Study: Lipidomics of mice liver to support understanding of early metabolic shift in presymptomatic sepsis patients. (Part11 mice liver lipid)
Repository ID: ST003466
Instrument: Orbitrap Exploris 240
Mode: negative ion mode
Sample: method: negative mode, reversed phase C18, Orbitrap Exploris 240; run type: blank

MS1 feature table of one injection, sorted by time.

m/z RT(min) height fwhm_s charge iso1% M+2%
619.787 11.98 2.5e4 13 - - -
257.955 11.99 3.0e4 25 - - -
227.495 11.99 2.8e4 34 - - -
371.901 11.99 2.7e4 16 - - -
225.799 12.01 5.3e4 3 - - -
227.796 12.01 3.0e4 7 - - -
329.085 12.01 2.6e4 19 - - -
201.802 12.02 4.8e4 13 - - -
273.827 12.02 4.6e4 3 - - -
275.824 12.02 4.1e4 7 - - -
205.988 12.02 2.9e4 8 - - -
618.783 12.02 2.7e4 17 - - -
396.891 12.02 2.5e4 7 - - -
572.791 12.02 2.5e4 12 - - -
318.852 12.03 2.7e4 11 - - -
616.224 12.03 2.7e4 4 - - -
764.780 12.04 3.0e4 24 - - -
346.882 12.04 2.9e4 14 - - -
544.839 12.04 2.7e4 16 - - -
482.869 12.04 2.5e4 28 - - -
246.965 12.06 3.2e4 42 - - -
692.780 12.06 2.7e4 13 - - -
324.882 12.07 2.9e4 22 - - -
784.766 12.07 2.8e4 9 - - -
452.844 12.07 2.5e4 22 - - -
440.828 12.08 2.5e4 7 - - -
432.857 12.11 3.6e4 20 - - -
258.952 12.11 2.8e4 46 - - -
284.925 12.11 2.7e4 13 - - -
501.859 12.12 3.0e4 14 - - -
374.846 12.13 4.0e4 12 - - -
452.863 12.13 3.4e4 34 - - -
322.905 12.13 2.5e4 25 - - -
205.988 12.14 2.5e4 7 - - -
706.759 12.15 3.3e4 13 - - -
220.845 12.15 3.2e4 28 - - -
297.003 12.15 2.6e4 4 - - -
309.174 12.15 2.5e4 9 - - -
424.843 12.15 2.5e4 14 - - -
500.845 12.17 4.3e4 20 - - -
640.837 12.18 3.1e4 14 - - -
630.804 12.19 3.6e4 9 - - -
473.851 12.19 2.6e4 6 - - -
598.854 12.20 2.8e4 20 - - -
381.858 12.20 2.7e4 11 - - -
362.935 12.21 3.8e4 16 - - -
465.247 12.21 3.3e4 29 - - -
388.875 12.21 2.5e4 17 - - -
836.778 12.22 4.4e4 48 - - -
544.840 12.22 3.0e4 17 - - -
440.909 12.22 2.4e4 10 - - -
612.827 12.23 2.8e4 9 - - -
492.831 12.24 4.9e4 16 - - -
758.765 12.24 3.2e4 10 - - -
608.331 12.24 3.1e4 48 - - -
463.896 12.24 2.5e4 11 - - -
541.839 12.25 3.2e4 19 - - -
568.831 12.25 2.6e4 12 - - -
566.774 12.25 2.6e4 4 - - -
318.851 12.25 2.5e4 9 - - -
418.072 12.27 2.5e4 9 - - -
230.843 12.29 5.1e4 46 - - -
341.913 12.29 4.1e4 11 - - -
619.786 12.30 3.3e4 8 - - -
299.919 12.30 3.0e4 9 - - -
616.224 12.31 2.7e4 14 - - -
429.877 12.31 2.6e4 9 - - -
625.803 12.32 2.8e4 23 - - -
401.882 12.32 2.5e4 4 - - -
217.850 12.32 2.5e4 27 - - -
293.179 12.32 2.5e4 15 - - -
786.771 12.33 2.7e4 9 - - -
336.931 12.34 3.3e4 11 - - -
260.983 12.34 3.0e4 16 - - -
690.778 12.35 3.5e4 44 - - -
311.934 12.35 2.8e4 4 - - -
842.795 12.39 3.4e4 23 - - -
284.856 12.39 2.8e4 16 - - -
385.879 12.39 2.6e4 6 - - -
568.832 12.40 2.6e4 5 - - -
557.816 12.41 4.2e4 23 - - -
768.791 12.43 5.3e4 23 - - -
346.882 12.44 3.1e4 5 - - -
246.965 12.44 2.6e4 9 - - -
322.904 12.44 2.5e4 7 - - -
684.827 12.46 3.3e4 62 - - -
427.858 12.48 2.8e4 31 - - -
396.892 12.48 2.6e4 19 - - -
310.859 12.48 2.6e4 15 - - -
650.803 12.49 3.6e4 15 - - -
219.863 12.50 2.8e4 5 - - -
299.919 12.50 2.7e4 28 - - -
401.882 12.50 2.5e4 13 - - -
550.797 12.52 3.1e4 6 - - -
718.785 12.53 3.9e4 54 - - -
424.843 12.53 2.9e4 34 - - -
832.767 12.53 2.6e4 7 - - -
764.782 12.54 3.8e4 32 - - -
790.782 12.54 3.1e4 19 - - -
258.952 12.54 2.8e4 24 - - -
440.909 12.54 2.8e4 17 - - -
310.906 12.54 2.5e4 25 - - -
650.797 12.55 3.3e4 5 - - -
780.761 12.55 3.3e4 49 - - -
374.846 12.55 2.4e4 20 - - -
588.821 12.56 4.6e4 5 - - -
572.790 12.57 2.6e4 3 - - -
848.749 12.57 2.5e4 6 - - -
706.760 12.58 3.3e4 32 - - -
212.946 12.58 2.6e4 46 - - -
495.109 12.58 2.5e4 16 - - -
227.496 12.60 3.3e4 26 - - -
639.839 12.60 2.6e4 5 - - -
550.856 12.60 2.6e4 14 - - -
240.928 12.60 2.6e4 7 - - -
562.817 12.61 3.2e4 31 - - -
774.744 12.61 3.0e4 4 - - -
593.854 12.62 2.6e4 6 - - -
504.804 12.65 3.7e4 58 - - -
231.871 12.65 3.2e4 55 - - -
324.882 12.65 3.0e4 21 - - -
346.882 12.66 3.0e4 13 - - -
371.901 12.66 2.6e4 47 - - -
618.784 12.67 3.2e4 24 - - -
291.200 12.67 3.1e4 11 - - -
493.112 12.67 2.7e4 13 - - -
429.877 12.68 2.6e4 15 - - -
452.844 12.71 2.7e4 6 - - -
716.778 12.71 2.6e4 10 - - -
414.882 12.71 2.5e4 20 - - -
590.834 12.72 3.1e4 11 - - -
227.796 12.72 2.7e4 21 - - -
625.803 12.72 2.7e4 17 - - -
588.820 12.73 3.3e4 26 - - -
326.904 12.73 2.9e4 13 - - -
205.988 12.73 2.8e4 7 - - -
227.894 12.73 2.7e4 11 - - -
440.909 12.73 2.6e4 14 - - -
628.873 12.73 2.6e4 9 - - -
544.839 12.74 3.0e4 19 - - -
318.852 12.74 2.9e4 17 - - -
260.983 12.74 2.5e4 32 - - -
826.752 12.74 2.5e4 7 - - -
634.763 12.75 2.8e4 18 - - -
650.800 12.76 3.6e4 27 - - -
208.936 12.76 2.6e4 28 - - -
305.216 12.78 2.7e4 5 - - -
630.805 12.78 2.5e4 35 - - -
712.774 12.80 4.7e4 27 - - -
374.906 12.80 2.6e4 9 - - -
379.156 12.80 2.4e4 11 - - -
374.846 12.81 3.3e4 20 - - -
636.818 12.81 2.7e4 11 - - -
385.879 12.81 2.6e4 12 - - -
619.787 12.82 3.5e4 32 - - -
548.851 12.82 3.0e4 7 - - -
790.782 12.82 3.0e4 19 - - -
774.745 12.83 3.1e4 6 - - -
844.729 12.83 2.8e4 5 - - -
603.810 12.83 2.5e4 7 - - -
311.875 12.83 2.4e4 7 - - -
640.839 12.83 2.4e4 15 - - -
452.863 12.84 3.4e4 24 - - -
463.896 12.84 3.2e4 9 - - -
651.810 12.84 2.5e4 5 - - -
758.765 12.85 3.0e4 38 - - -
564.829 12.86 3.7e4 36 - - -
616.839 12.86 2.9e4 36 - - -
441.892 12.87 3.6e4 19 - - -
572.792 12.87 2.4e4 4 - - -
227.494 12.89 2.6e4 21 - - -
501.858 12.90 2.5e4 9 - - -
320.849 12.90 2.4e4 6 - - -
242.852 12.92 3.8e4 17 - - -
624.793 12.93 2.7e4 21 - - -
784.765 12.94 3.1e4 9 - - -
557.816 12.94 2.6e4 22 - - -
690.778 12.95 3.0e4 22 - - -
324.882 12.95 2.7e4 13 - - -
752.814 12.97 2.5e4 15 - - -
362.934 12.98 4.5e4 6 - - -
564.828 12.98 3.2e4 13 - - -
388.875 12.98 2.8e4 31 - - -
568.832 12.99 3.5e4 34 - - -
598.854 12.99 2.6e4 8 - - -
541.839 13.00 2.9e4 9 - - -
258.952 13.02 2.7e4 22 - - -
212.946 13.04 2.5e4 19 - - -
257.955 13.05 3.2e4 42 - - -
225.002 13.06 2.9e4 10 - - -
349.944 13.07 5.2e4 9 - - -
366.989 13.07 5.0e4 9 - - -
227.795 13.07 4.8e4 7 - - -
227.894 13.07 4.5e4 3 - - -
265.850 13.07 4.1e4 22 - - -
217.850 13.07 4.0e4 16 - - -
307.897 13.07 3.9e4 11 - - -
301.863 13.07 3.9e4 3 - - -
305.215 13.07 3.3e4 11 - - -
324.942 13.07 3.1e4 9 - - -
515.838 13.07 2.5e4 5 - - -
420.069 13.08 2.6e4 11 - - -
366.910 13.08 2.5e4 38 - - -
329.085 13.10 3.2e4 21 - - -
556.806 13.12 3.7e4 4 - - -
346.882 13.12 3.5e4 31 - - -
517.112 13.12 2.8e4 20 - - -
336.931 13.12 2.8e4 7 - - -
222.028 13.13 4.0e4 30 - - -
401.882 13.13 2.4e4 14 - - -
290.873 13.14 3.4e4 22 - - -
280.825 13.15 3.4e4 89 - - -
311.875 13.15 2.7e4 15 - - -
317.892 13.15 2.6e4 5 - - -
200.859 13.16 4.9e4 8 - - -
340.203 13.16 3.3e4 11 - - -
208.936 13.16 3.3e4 34 - - -
506.132 13.16 2.7e4 6 - - -
1179.130 13.17 4.2e4 3 - - -
700.804 13.17 3.6e4 7 - - -
491.243 13.17 2.8e4 7 - - -
1091.242 13.18 4.6e4 3 - - -
389.891 13.18 4.1e4 20 - - -
344.885 13.19 3.5e4 36 - - -
212.947 13.19 3.1e4 4 - - -
292.870 13.19 2.8e4 13 - - -
593.121 13.19 2.7e4 13 - - -
296.891 13.19 2.7e4 8 - - -
503.140 13.20 4.6e4 18 - - -
391.031 13.20 3.9e4 23 - - -
606.195 13.20 3.3e4 11 - - -
227.495 13.20 3.1e4 12 - - -
248.849 13.20 3.0e4 14 - - -
568.833 13.20 2.9e4 13 - - -
441.892 13.20 2.8e4 15 - - -
225.002 13.20 2.6e4 5 - - -
297.003 13.21 3.4e4 11 - - -
574.177 13.21 2.9e4 13 - - -
265.850 13.21 2.9e4 7 - - -
249.905 13.21 2.5e4 8 - - -
636.821 13.21 2.4e4 9 - - -
543.224 13.22 5.1e4 29 - - -
507.294 13.22 5.0e4 20 - - -
495.244 13.22 5.0e4 14 - - -
515.115 13.22 5.0e4 18 - - -
246.853 13.22 3.0e4 10 - - -
371.901 13.22 2.8e4 6 - - -
786.771 13.22 2.8e4 4 - - -
391.887 13.22 2.6e4 6 - - -
417.207 13.22 2.5e4 7 - - -
414.882 13.22 2.4e4 9 - - -
561.229 13.24 4.6e4 17 - - -
298.887 13.24 3.0e4 5 - - -
360.857 13.25 4.1e4 30 - - -
355.100 13.25 3.5e4 17 - - -
764.782 13.25 3.2e4 10 - - -
536.291 13.25 3.1e4 5 - - -
581.526 13.25 2.9e4 9 - - -
579.334 13.26 4.7e4 3 - - -
577.868 13.26 3.4e4 7 - - -
650.801 13.26 2.7e4 8 - - -
379.921 13.26 2.7e4 5 - - -
481.330 13.26 2.5e4 4 - - -
467.189 13.27 5.0e4 29 - - -
378.275 13.27 4.8e4 15 - - -
566.284 13.27 4.6e4 13 - - -
203.978 13.27 2.6e4 6 - - -
336.930 13.28 2.8e4 8 - - -
202.073 13.28 2.6e4 5 - - -
718.788 13.29 4.0e4 14 - - -
728.812 13.29 3.8e4 16 - - -
609.330 13.30 4.2e4 39 - - -
460.104 13.30 3.6e4 30 - - -
404.882 13.30 2.9e4 8 - - -
656.815 13.31 3.6e4 12 - - -
426.848 13.31 3.0e4 18 - - -
211.949 13.31 2.4e4 7 - - -
469.870 13.32 3.1e4 6 - - -
539.020 13.32 2.9e4 6 - - -
608.193 13.33 4.0e4 7 - - -
724.801 13.33 3.0e4 7 - - -
703.476 13.33 2.6e4 9 - - -
238.871 13.36 3.5e4 21 - - -
579.334 13.36 3.3e4 9 - - -
310.906 13.36 3.1e4 16 - - -
556.807 13.36 2.9e4 16 - - -
509.236 13.36 2.7e4 11 - - -
396.891 13.37 3.2e4 21 - - -
622.535 13.38 4.5e4 12 - - -
361.889 13.38 3.4e4 13 - - -
227.496 13.38 3.3e4 40 - - -
306.858 13.38 3.0e4 8 - - -
440.909 13.38 2.8e4 3 - - -
222.886 13.38 2.5e4 22 - - -
680.369 13.39 2.9e4 6 - - -
284.924 13.39 2.8e4 10 - - -
290.934 13.41 3.6e4 4 - - -
626.252 13.41 3.5e4 14 - - -
764.780 13.41 2.9e4 5 - - -
536.884 13.41 2.6e4 7 - - -
494.835 13.42 2.8e4 15 - - -
347.020 13.42 2.5e4 37 - - -
677.544 13.43 4.5e4 12 - - -
280.905 13.43 3.3e4 11 - - -
458.862 13.43 3.2e4 12 - - -
661.840 13.43 2.8e4 9 - - -
326.904 13.43 2.5e4 15 - - -
593.853 13.44 3.9e4 41 - - -
459.327 13.44 3.4e4 27 - - -
243.947 13.45 4.1e4 20 - - -
378.857 13.45 3.4e4 6 - - -
515.838 13.45 3.4e4 7 - - -
521.853 13.45 3.2e4 7 - - -
414.882 13.45 2.9e4 12 - - -
604.871 13.45 2.8e4 14 - - -
227.493 13.46 3.3e4 18 - - -
624.793 13.46 3.2e4 8 - - -
456.862 13.46 3.1e4 17 - - -
564.820 13.46 2.8e4 6 - - -
312.875 13.46 2.7e4 5 - - -
234.912 13.47 5.1e4 54 - - -
355.158 13.47 4.6e4 27 - - -
525.866 13.49 4.6e4 49 - - -
786.772 13.49 4.6e4 6 - - -
696.793 13.49 4.0e4 12 - - -
594.840 13.49 3.6e4 21 - - -
231.917 13.50 4.8e4 5 - - -
290.873 13.50 4.5e4 27 - - -
229.874 13.50 3.6e4 22 - - -
526.850 13.50 3.2e4 12 - - -
503.140 13.50 3.1e4 4 - - -
606.196 13.50 2.9e4 16 - - -
417.207 13.50 2.7e4 7 - - -
205.988 13.50 2.7e4 13 - - -
203.060 13.50 2.5e4 3 - - -
718.788 13.51 3.9e4 20 - - -
383.189 13.51 3.7e4 15 - - -
214.783 13.51 2.8e4 5 - - -
401.882 13.51 2.7e4 20 - - -
348.984 13.52 4.1e4 41 - - -
292.870 13.52 3.3e4 13 - - -
776.812 13.52 3.2e4 8 - - -
311.934 13.52 2.6e4 7 - - -
418.894 13.53 3.1e4 4 - - -
434.872 13.54 3.3e4 11 - - -
374.846 13.55 2.8e4 9 - - -
695.546 13.56 3.7e4 9 - - -
581.526 13.56 3.6e4 10 - - -
554.869 13.56 3.3e4 22 - - -
222.886 13.56 2.7e4 16 - - -
699.805 13.56 2.7e4 8 - - -
782.757 13.56 2.6e4 5 - - -
311.944 13.56 2.5e4 19 - - -
728.812 13.57 4.5e4 39 - - -
582.816 13.57 3.7e4 19 - - -
228.846 13.58 2.8e4 9 - - -
297.004 13.58 2.6e4 10 - - -
227.967 13.58 2.4e4 5 - - -
1255.147 13.59 3.6e4 3 - - -
300.013 13.59 2.8e4 7 - - -
334.898 13.59 2.6e4 19 - - -
441.892 13.59 2.5e4 7 - - -
445.239 13.59 2.5e4 7 - - -
507.294 13.61 3.3e4 67 - - -
1164.262 13.61 3.1e4 3 - - -
556.807 13.61 2.7e4 7 - - -
365.884 13.61 2.5e4 22 - - -
300.003 13.61 2.4e4 45 - - -
495.221 13.62 4.2e4 29 - - -
244.895 13.62 2.5e4 54 - - -
593.123 13.62 2.5e4 31 - - -
227.492 13.62 2.5e4 5 - - -
312.875 13.62 2.5e4 11 - - -
390.892 13.63 3.2e4 21 - - -
306.858 13.63 2.8e4 9 - - -
305.936 13.63 2.5e4 10 - - -
447.909 13.63 2.5e4 12 - - -
486.882 13.64 2.8e4 18 - - -
764.782 13.64 2.8e4 7 - - -
295.043 13.66 3.4e4 48 - - -
677.545 13.66 2.4e4 11 - - -
660.825 13.67 5.1e4 16 - - -
628.806 13.67 3.2e4 6 - - -
719.799 13.67 3.1e4 6 - - -
646.790 13.68 3.6e4 16 - - -
729.826 13.68 2.8e4 7 - - -
325.906 13.68 2.5e4 7 - - -
624.794 13.69 3.2e4 10 - - -
610.561 13.69 3.0e4 4 - - -
842.796 13.70 3.3e4 32 - - -
212.929 13.70 2.5e4 43 - - -
467.190 13.72 2.9e4 18 - - -
507.875 13.73 2.6e4 9 - - -
796.801 13.74 3.4e4 43 - - -
272.959 13.74 3.2e4 17 - - -
202.940 13.75 2.4e4 19 - - -
420.899 13.76 3.0e4 13 - - -
537.900 13.76 2.8e4 12 - - -
696.792 13.76 2.5e4 14 - - -
581.526 13.77 4.0e4 36 - - -
